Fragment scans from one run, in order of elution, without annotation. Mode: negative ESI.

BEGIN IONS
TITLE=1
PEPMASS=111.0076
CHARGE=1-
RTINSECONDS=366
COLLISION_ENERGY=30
55.0175 26
59.5340 7
60.2057 6
62.8296 6
81.5845 6
83.0126 100
87.2660 6
111.0075 31
END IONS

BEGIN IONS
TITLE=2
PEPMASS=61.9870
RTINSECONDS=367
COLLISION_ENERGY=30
61.9870 100
END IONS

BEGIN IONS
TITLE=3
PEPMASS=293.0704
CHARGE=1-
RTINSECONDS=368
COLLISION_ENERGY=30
120.9954 100
207.0327 3
213.2546 6
END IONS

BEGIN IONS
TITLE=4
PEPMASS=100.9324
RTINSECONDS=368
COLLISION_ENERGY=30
73.0284 6
100.9324 100
END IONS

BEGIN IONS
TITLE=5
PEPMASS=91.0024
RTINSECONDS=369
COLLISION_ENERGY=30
58.0769 100
END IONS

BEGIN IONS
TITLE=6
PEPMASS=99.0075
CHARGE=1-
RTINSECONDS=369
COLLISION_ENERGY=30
50.0633 2
71.0126 100
99.0075 12
END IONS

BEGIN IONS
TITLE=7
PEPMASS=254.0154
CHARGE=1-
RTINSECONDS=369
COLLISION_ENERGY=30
61.9870 100
END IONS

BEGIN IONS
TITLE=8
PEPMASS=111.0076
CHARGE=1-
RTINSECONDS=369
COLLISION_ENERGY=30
55.0177 26
83.0127 100
83.0835 4
107.8646 5
111.0076 30
END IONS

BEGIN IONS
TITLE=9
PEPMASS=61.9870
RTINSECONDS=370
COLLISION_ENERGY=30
61.9870 100
END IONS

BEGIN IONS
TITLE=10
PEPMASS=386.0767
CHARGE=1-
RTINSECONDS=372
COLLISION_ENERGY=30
194.0487 100
END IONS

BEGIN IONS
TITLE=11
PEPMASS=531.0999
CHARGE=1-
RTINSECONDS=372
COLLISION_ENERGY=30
71.0125 12
115.0027 5
149.0233 3
164.0472 17
179.0701 3
194.0490 3
208.0379 3
223.0610 100
END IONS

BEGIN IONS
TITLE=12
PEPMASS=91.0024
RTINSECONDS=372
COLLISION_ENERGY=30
54.8461 86
56.8739 100
85.3019 98
END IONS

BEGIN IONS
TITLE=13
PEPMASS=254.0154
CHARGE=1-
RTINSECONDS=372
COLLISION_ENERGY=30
61.9870 100
END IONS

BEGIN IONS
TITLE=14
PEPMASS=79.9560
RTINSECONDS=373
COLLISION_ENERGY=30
63.5657 1
79.9561 100
END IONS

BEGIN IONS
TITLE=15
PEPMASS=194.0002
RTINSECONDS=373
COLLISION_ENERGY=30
79.9561 100
80.9640 8
106.9797 19
END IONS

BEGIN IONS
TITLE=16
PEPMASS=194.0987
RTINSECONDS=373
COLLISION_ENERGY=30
79.9561 100
106.9798 19
END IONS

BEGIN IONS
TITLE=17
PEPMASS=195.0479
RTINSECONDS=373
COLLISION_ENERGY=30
79.9561 7
80.9556 1
106.9797 1
195.0516 100
END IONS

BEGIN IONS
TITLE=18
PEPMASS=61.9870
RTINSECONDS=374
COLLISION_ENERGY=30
61.9870 100
END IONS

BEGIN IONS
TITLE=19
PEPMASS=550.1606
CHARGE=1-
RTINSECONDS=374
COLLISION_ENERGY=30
194.0487 100
END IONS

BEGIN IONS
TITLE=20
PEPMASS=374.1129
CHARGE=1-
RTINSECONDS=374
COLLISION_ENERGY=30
194.0488 100
END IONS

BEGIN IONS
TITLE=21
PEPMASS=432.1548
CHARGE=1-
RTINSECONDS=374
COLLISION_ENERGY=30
79.9559 2
194.0488 100
END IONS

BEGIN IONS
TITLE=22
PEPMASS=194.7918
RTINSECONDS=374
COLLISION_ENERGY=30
79.9561 100
80.9555 13
106.9797 13
END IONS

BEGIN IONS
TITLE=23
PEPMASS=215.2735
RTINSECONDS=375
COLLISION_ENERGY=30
87.0075 100
END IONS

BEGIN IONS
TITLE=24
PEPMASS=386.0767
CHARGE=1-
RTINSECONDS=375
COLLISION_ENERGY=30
194.0488 100
END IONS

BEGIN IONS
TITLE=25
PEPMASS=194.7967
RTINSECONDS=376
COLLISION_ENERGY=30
79.9561 100
80.9555 11
106.9798 14
END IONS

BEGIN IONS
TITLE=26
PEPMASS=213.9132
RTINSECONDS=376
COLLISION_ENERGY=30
66.9650 100
146.0968 55
148.1127 98
173.8301 46
END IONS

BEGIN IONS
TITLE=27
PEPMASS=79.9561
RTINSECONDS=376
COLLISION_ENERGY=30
56.6657 4
76.5027 3
79.9561 100
END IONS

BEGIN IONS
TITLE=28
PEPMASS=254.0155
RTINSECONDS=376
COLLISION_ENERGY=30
61.9870 100
END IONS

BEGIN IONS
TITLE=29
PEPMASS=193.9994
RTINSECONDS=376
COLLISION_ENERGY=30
79.9561 100
80.9640 7
106.9797 17
END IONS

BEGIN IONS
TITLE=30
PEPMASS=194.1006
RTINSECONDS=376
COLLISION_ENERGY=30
79.9561 100
80.9640 7
106.9796 18
194.1040 9
END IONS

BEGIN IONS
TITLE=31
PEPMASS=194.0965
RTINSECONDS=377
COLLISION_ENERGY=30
79.9561 100
80.9639 6
106.9797 16
END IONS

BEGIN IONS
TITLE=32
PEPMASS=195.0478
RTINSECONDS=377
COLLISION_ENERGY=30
79.9561 7
80.9556 1
106.9798 1
195.0518 100
END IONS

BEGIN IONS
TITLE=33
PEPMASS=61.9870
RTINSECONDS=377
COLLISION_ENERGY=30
61.9870 100
END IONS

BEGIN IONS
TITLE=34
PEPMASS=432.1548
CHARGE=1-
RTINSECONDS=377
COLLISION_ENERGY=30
79.9561 3
194.0488 100
214.0926 2
END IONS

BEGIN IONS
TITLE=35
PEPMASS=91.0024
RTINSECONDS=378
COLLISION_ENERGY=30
84.2504 100
END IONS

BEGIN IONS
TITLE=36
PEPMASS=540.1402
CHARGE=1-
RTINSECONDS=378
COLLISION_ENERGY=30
79.9560 3
194.0488 100
END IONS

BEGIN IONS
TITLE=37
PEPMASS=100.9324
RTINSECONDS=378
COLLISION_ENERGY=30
56.1440 3
57.2169 2
59.1251 2
59.7243 2
69.2402 2
73.0282 3
100.9324 100
END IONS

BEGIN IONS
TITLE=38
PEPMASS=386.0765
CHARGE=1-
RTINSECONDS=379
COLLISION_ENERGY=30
194.0487 100
END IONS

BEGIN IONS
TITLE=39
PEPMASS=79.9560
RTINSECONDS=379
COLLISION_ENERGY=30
52.4546 3
53.9111 3
54.0351 3
55.9860 3
56.7921 3
57.4301 3
62.2600 3
62.7153 3
71.1874 3
73.0849 3
74.1102 3
76.3804 3
76.7144 3
79.9560 100
END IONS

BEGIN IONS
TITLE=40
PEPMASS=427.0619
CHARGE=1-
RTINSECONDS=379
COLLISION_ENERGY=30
194.0487 100
427.0628 2
END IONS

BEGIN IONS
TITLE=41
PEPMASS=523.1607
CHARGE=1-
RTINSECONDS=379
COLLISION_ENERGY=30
194.0488 100
END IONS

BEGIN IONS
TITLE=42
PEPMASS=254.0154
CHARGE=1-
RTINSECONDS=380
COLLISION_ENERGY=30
61.9871 100
END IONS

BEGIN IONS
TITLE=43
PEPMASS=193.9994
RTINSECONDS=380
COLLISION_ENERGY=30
79.9561 100
80.9638 8
106.9797 19
193.9967 8
END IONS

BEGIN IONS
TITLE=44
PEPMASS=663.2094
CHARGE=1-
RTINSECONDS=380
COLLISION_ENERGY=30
194.0487 100
END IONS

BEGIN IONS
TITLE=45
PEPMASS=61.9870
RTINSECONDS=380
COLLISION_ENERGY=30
61.9870 100
END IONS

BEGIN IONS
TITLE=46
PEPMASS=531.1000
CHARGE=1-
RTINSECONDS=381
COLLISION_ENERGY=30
61.9871 74
71.0126 9
115.0025 4
149.0239 3
164.0470 11
179.0697 2
194.0491 4
208.0377 3
213.2148 4
213.2393 2
223.0610 100
END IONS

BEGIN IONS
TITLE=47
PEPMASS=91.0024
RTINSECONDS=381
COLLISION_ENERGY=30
64.1539 100
74.0151 96
79.7929 98
END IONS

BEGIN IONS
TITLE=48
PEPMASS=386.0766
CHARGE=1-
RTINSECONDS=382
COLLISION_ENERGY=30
194.0487 100
END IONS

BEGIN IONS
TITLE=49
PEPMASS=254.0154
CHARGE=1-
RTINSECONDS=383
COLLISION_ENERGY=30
61.9870 100
END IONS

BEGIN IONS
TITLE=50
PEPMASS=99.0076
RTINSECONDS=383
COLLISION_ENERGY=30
71.0126 100
99.0079 7
END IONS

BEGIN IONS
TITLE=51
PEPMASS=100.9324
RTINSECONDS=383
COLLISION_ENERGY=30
59.0124 4
73.0281 4
100.9324 100
END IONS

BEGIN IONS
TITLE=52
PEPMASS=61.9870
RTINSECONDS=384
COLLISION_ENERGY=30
61.9870 100
END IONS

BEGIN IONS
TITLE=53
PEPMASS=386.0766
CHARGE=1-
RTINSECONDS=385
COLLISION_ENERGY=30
194.0487 100
END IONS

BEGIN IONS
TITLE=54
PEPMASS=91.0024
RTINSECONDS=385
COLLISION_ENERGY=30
50.0435 85
50.0782 79
51.9700 85
53.9484 86
54.0788 82
62.0395 98
65.0068 87
66.9907 72
70.8995 79
74.8798 88
85.0940 100
86.9830 92
87.0411 82
END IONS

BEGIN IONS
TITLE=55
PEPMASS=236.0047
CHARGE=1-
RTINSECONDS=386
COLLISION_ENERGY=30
61.9870 100
142.9977 10
END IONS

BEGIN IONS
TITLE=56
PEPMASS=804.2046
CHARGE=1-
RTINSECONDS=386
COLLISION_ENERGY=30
194.0488 100
609.1473 12
END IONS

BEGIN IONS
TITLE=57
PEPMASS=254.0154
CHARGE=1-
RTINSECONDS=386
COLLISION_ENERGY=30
61.9870 100
END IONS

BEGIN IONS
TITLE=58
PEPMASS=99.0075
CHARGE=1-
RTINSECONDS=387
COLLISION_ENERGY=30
54.8335 4
56.1007 4
60.4393 4
64.7971 4
71.0126 100
71.2656 4
99.0073 17
END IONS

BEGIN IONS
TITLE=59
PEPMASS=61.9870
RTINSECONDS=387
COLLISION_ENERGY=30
61.9870 100
END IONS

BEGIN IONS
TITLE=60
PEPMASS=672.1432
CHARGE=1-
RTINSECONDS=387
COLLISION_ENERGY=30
61.9869 3
194.0489 3
299.0200 31
300.0275 4
301.0355 26
446.0856 39
447.0937 18
463.0872 10
609.1472 100
END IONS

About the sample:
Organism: Arabidopsis thaliana
Acquired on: Thermo Q Exactive HF hybrid Orbitrap
Run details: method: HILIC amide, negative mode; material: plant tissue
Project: Arabidopsis Nit1 knockout metabolomics
